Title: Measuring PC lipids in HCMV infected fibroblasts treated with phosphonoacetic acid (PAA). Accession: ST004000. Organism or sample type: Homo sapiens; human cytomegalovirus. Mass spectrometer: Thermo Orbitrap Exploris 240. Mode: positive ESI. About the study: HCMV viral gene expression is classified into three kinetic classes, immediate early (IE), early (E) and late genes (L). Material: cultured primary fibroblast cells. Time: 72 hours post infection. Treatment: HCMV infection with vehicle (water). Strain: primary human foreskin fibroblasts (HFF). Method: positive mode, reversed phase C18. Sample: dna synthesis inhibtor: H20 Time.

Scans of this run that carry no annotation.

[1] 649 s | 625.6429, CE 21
30-100% | 88.112, 513.256, 566.571, 569.321, 625.639
5-30% | 103.940, 112.094, 271.910, 374.168, 398.324, 538.534

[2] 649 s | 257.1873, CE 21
30-100% | 257.188
0-5% | 90.021, 195.013, 196.007

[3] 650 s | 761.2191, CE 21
30-100% | 184.073, 761.220
0-5% | 91.011, 151.041, 157.154, 185.077, 299.062, 300.062, 352.896, 476.059

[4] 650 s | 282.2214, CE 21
30-100% | 282.222
5-30% | 140.920, 157.957
0-5% | 104.934

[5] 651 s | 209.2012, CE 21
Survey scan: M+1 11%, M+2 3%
30-100% | 209.201
0-5% | 149.023, 167.034

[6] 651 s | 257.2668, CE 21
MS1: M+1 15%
30-100% | 257.267
0-5% | 96.989, 195.013, 196.005

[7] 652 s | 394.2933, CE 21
30-100% | 57.070, 61.950, 68.985, 98.127, 149.023, 150.027, 151.028, 209.118, 385.661, 394.298

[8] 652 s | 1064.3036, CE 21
30-100% | 119.880, 129.943, 247.142, 355.070, 371.101

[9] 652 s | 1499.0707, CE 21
30-100% | 175.986, 305.322, 364.878, 431.316, 603.533, 627.533, 700.250, 801.788, 959.215, 1482.027

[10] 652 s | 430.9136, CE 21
30-100% | 158.964
5-30% | 60.081, 64.978, 430.914
0-5% | 52.924, 101.046, 389.324

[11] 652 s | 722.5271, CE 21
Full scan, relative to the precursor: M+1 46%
30-100% | 607.391, 722.527
5-30% | 495.266, 551.328, 663.453
0-5% | 94.006, 147.174, 158.128, 223.907, 437.411, 443.409, 566.995

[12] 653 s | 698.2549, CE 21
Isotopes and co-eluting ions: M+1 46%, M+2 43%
30-100% | 221.085, 239.094, 295.103, 299.061, 369.120, 698.252
5-30% | 74.096, 149.045, 166.054, 225.043

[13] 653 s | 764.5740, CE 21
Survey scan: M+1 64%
30-100% | 102.128, 764.574

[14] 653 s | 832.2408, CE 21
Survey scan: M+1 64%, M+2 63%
30-100% | 355.069, 832.240
5-30% | 149.045, 168.175, 184.073, 221.084, 225.045, 239.095, 281.052, 299.061, 415.039, 417.875, 429.090, 646.054

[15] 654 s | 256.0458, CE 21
30-100% | 194.009, 256.046
5-30% | 88.076, 125.107

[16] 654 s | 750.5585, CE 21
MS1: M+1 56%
30-100% | 88.112, 750.558

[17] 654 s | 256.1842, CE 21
30-100% | 256.184
5-30% | 194.009
0-5% | 88.076, 125.107

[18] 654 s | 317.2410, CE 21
30-100% | 102.128
5-30% | 61.931, 72.011, 128.115, 163.099, 209.802, 311.072

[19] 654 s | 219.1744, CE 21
30-100% | 219.174
0-5% | 88.047, 147.107, 157.985, 177.092

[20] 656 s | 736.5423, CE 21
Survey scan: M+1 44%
30-100% | 736.542
5-30% | 551.328, 607.392, 663.453
0-5% | 85.000, 145.085, 150.851, 267.205, 311.986, 339.380, 495.266, 531.946

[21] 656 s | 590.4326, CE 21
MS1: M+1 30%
30-100% | 102.128
5-30% | 63.996, 102.999, 111.922, 122.863, 301.703, 377.319, 407.982, 426.248, 590.429

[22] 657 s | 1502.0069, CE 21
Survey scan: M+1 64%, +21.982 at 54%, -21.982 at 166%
30-100% | 1502.003
5-30% | 278.940, 603.534, 881.463, 899.479
0-5% | 296.951, 466.906, 499.886, 604.532, 631.333, 745.470, 947.407, 1001.453, 1435.376

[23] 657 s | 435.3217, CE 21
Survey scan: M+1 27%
30-100% | 88.961, 202.090, 274.985, 435.326

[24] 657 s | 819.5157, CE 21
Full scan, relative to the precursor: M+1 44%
30-100% | 113.884, 156.175, 157.178, 341.815, 347.660, 524.451, 688.046

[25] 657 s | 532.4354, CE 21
30-100% | 74.988, 126.102, 142.123, 217.248, 217.938, 295.118

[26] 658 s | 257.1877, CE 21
30-100% | 257.187
0-5% | 194.009, 195.012, 196.005

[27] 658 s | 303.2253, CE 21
30-100% | 102.128
5-30% | 71.075, 140.004, 152.023

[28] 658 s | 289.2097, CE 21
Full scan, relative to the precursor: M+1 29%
30-100% | 88.112
5-30% | 100.906, 105.887, 158.964

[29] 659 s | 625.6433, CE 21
30-100% | 88.112, 513.256, 566.566, 569.318, 625.637
5-30% | 89.116, 126.120, 302.888, 360.999, 426.192, 428.087, 428.944, 433.065, 532.881

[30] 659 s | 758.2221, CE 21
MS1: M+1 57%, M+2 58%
30-100% | 758.221
5-30% | 149.045, 184.073, 221.084, 281.050, 299.061, 341.019, 355.070, 359.029, 415.037, 429.088, 503.107
0-5% | 285.010, 440.228

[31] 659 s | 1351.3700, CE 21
30-100% | 1351.373
5-30% | 149.045, 221.084, 225.043, 239.095, 281.051, 299.062, 341.018, 355.070, 356.070, 359.029, 429.089, 430.089
0-5% | 300.062

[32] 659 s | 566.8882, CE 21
30-100% | 158.964, 173.039, 281.294, 282.279, 282.298, 283.283, 299.305, 300.310, 310.310, 310.331, 311.314, 327.336, 328.341, 430.913

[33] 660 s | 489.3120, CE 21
30-100% | 377.187, 433.250, 489.313
5-30% | 55.030, 58.970, 60.923, 80.948, 88.087, 88.121, 115.960, 248.882, 321.926, 352.898

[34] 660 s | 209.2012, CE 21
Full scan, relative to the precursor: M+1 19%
30-100% | 209.201
0-5% | 149.023, 167.034

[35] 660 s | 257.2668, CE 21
30-100% | 257.267
0-5% | 57.070, 77.084, 136.904, 166.093, 185.117, 195.013, 196.006, 207.932

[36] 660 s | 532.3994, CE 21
30-100% | 142.123, 304.160
5-30% | 65.924, 168.082, 371.383

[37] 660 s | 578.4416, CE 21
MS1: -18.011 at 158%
30-100% | 75.986, 98.093, 239.177, 356.069

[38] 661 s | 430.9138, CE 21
30-100% | 158.964
5-30% | 60.081, 64.978, 430.915
0-5% | 52.929, 74.060, 78.006, 98.984, 189.798, 311.294

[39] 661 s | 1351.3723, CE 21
30-100% | 149.045, 221.084, 223.082, 225.043, 299.061, 328.151, 355.069, 357.067, 361.026, 1289.100

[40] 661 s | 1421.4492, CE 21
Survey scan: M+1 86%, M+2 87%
30-100% | 187.774, 301.760, 402.072, 464.948, 552.918, 1178.054, 1376.995

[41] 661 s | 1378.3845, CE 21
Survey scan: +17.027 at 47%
30-100% | 1378.384
5-30% | 154.865, 485.808, 749.726, 812.091, 835.411, 865.346, 987.710

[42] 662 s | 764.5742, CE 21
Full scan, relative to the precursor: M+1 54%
30-100% | 102.128, 764.574

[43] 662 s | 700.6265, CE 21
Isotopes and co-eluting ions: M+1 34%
30-100% | 143.016, 683.601, 686.638
5-30% | 113.983, 129.979, 138.070, 249.841, 327.176, 413.764, 425.018, 644.592

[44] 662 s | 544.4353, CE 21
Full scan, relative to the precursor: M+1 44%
30-100% | 80.958, 83.999, 88.112, 107.875, 181.883, 216.885, 227.083, 268.919, 366.651, 485.313, 524.526

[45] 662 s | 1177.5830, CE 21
30-100% | 322.363, 388.881, 408.984, 493.916

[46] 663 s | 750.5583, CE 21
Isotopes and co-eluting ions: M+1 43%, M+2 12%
30-100% | 88.112, 750.558
0-5% | 663.454

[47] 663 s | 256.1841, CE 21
30-100% | 256.184
5-30% | 194.009
0-5% | 88.076

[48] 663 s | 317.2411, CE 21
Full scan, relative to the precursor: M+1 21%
30-100% | 102.128
5-30% | 204.859, 265.309

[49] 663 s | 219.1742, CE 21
30-100% | 219.174
0-5% | 177.145, 213.863

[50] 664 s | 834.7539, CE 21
30-100% | 172.170, 355.070, 356.071, 357.069, 747.490, 834.757
5-30% | 211.895, 231.827, 276.737, 299.061, 399.893

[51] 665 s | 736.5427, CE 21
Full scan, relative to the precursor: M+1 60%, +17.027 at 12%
30-100% | 736.542
5-30% | 551.327, 607.388, 663.451
0-5% | 227.787, 274.162, 336.378, 357.191, 495.266, 505.106, 530.796, 598.397

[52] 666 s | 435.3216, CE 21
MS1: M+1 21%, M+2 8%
30-100% | 158.463, 170.607, 363.153, 435.325
5-30% | 58.770, 89.018, 130.627, 179.581

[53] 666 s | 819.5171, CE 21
30-100% | 203.086, 547.471, 548.476
5-30% | 85.891, 156.175, 158.855, 302.236, 429.240, 456.070, 519.443, 520.448, 529.529, 654.916

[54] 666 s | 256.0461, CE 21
30-100% | 194.009, 256.046
5-30% | 88.076, 125.107

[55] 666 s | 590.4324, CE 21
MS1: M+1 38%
30-100% | 102.128, 590.428
5-30% | 114.152, 155.092, 363.899

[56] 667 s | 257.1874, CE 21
30-100% | 257.187
0-5% | 74.098, 195.013

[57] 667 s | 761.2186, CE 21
30-100% | 184.073, 761.223
5-30% | 158.965
0-5% | 86.097, 94.885, 116.159, 151.151, 163.188, 220.255, 273.870, 316.828, 325.780, 352.897, 397.483

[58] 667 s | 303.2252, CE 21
30-100% | 102.128
5-30% | 88.112, 126.920, 228.187

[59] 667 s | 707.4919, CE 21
30-100% | 707.488
5-30% | 81.089, 88.923, 146.114, 146.849, 259.044, 260.800, 290.345, 305.208, 582.838

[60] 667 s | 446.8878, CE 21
30-100% | 116.138, 136.819, 149.023, 174.938, 245.941, 298.010, 314.747, 338.410

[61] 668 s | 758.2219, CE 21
30-100% | 299.061, 758.221
5-30% | 149.045, 184.074, 221.084, 239.095, 281.051, 341.018, 355.071, 359.028, 415.036, 429.090, 503.107
0-5% | 167.055

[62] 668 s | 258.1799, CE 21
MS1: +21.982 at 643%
30-100% | 258.179
5-30% | 196.005
0-5% | 50.965, 97.064, 145.036

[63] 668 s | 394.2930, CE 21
30-100% | 96.028, 98.028, 150.027, 209.117, 310.772, 368.289

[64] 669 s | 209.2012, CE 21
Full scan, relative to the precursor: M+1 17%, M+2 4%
30-100% | 209.201
0-5% | 149.023, 167.034

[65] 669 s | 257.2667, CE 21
30-100% | 257.267
0-5% | 107.959, 109.151, 195.013, 196.005

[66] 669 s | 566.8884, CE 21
30-100% | 158.964, 282.280, 283.282, 295.963, 299.306, 300.309, 310.310, 310.331, 311.314, 315.925, 327.337, 328.341, 335.802, 430.913

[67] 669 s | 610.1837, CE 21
30-100% | 355.070, 610.184
5-30% | 77.886, 102.127, 197.031, 202.103, 221.085, 299.064, 394.018, 537.534

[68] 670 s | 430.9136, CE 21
30-100% | 158.964
5-30% | 60.081, 64.977, 430.914
0-5% | 144.956, 249.078, 378.202

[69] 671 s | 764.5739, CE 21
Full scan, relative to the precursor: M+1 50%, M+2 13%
30-100% | 102.128, 764.574

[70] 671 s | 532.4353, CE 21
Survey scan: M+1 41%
30-100% | 142.123, 403.994, 529.469
5-30% | 86.053, 93.985, 195.024, 246.739, 333.984, 422.962, 526.775

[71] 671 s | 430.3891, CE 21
30-100% | 158.964
5-30% | 60.081, 64.978, 360.030, 430.389
0-5% | 86.962, 248.812, 311.294, 363.914, 424.666

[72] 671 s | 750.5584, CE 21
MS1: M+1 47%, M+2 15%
30-100% | 88.112, 750.558

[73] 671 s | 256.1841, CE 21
30-100% | 256.184
0-5% | 125.107, 194.009

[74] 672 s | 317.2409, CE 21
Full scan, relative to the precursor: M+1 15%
30-100% | 102.128
5-30% | 259.187, 277.822, 280.854

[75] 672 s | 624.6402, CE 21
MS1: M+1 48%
30-100% | 88.112, 513.255, 569.317
5-30% | 68.095, 89.116, 371.996, 379.817, 457.193, 478.574, 566.571

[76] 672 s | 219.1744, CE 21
30-100% | 219.174
0-5% | 66.907, 118.925, 128.139, 177.091

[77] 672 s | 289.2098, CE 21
30-100% | 88.112
5-30% | 185.841, 259.711

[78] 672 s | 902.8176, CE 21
30-100% | 102.128, 184.073
5-30% | 250.309, 292.779, 353.347, 387.669, 400.296, 717.676, 747.759, 902.829

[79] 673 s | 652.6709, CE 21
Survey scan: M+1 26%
30-100% | 88.112
5-30% | 89.030, 138.106, 259.098, 339.775, 372.091, 453.115, 565.564, 652.674

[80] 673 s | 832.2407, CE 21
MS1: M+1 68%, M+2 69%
30-100% | 355.070, 832.239
5-30% | 98.955, 170.154, 184.073, 202.016, 221.084, 239.094, 281.051, 299.062, 359.030, 389.698, 415.038, 508.262

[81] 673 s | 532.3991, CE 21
30-100% | 142.123
5-30% | 64.977, 103.994, 139.930, 264.023, 489.163

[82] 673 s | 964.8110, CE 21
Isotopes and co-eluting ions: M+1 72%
30-100% | 102.128, 964.811

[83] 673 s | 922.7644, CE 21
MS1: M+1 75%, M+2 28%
30-100% | 922.765
5-30% | 203.085
0-5% | 110.867, 159.989, 164.120, 167.983, 197.081, 399.800, 595.384, 644.372

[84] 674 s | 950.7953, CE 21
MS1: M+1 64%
30-100% | 950.796
5-30% | 184.073
0-5% | 128.108, 195.156, 206.051, 223.102, 610.478, 800.576

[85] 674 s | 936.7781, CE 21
30-100% | 936.780
0-5% | 102.128, 119.915, 230.014

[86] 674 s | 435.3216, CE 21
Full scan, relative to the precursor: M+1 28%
30-100% | 160.933, 435.325
5-30% | 146.098, 322.358, 415.279

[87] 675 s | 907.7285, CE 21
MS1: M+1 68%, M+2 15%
30-100% | 907.729
0-5% | 124.153, 168.866, 271.791, 355.069, 359.030, 416.311, 495.814, 690.857

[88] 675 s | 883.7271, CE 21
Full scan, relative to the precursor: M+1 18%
30-100% | 197.081, 198.084, 883.734
5-30% | 199.087, 492.591, 613.702, 807.943, 881.878

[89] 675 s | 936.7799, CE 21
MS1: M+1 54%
30-100% | 109.971, 126.052, 169.183, 202.090, 368.656, 730.229

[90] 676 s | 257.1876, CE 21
30-100% | 257.188
0-5% | 123.946, 127.943, 171.024, 195.013, 196.006, 222.016, 231.259

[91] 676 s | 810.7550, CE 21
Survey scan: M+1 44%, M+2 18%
30-100% | 810.753
5-30% | 98.051, 114.046, 156.012, 200.772, 200.785, 259.856, 295.106
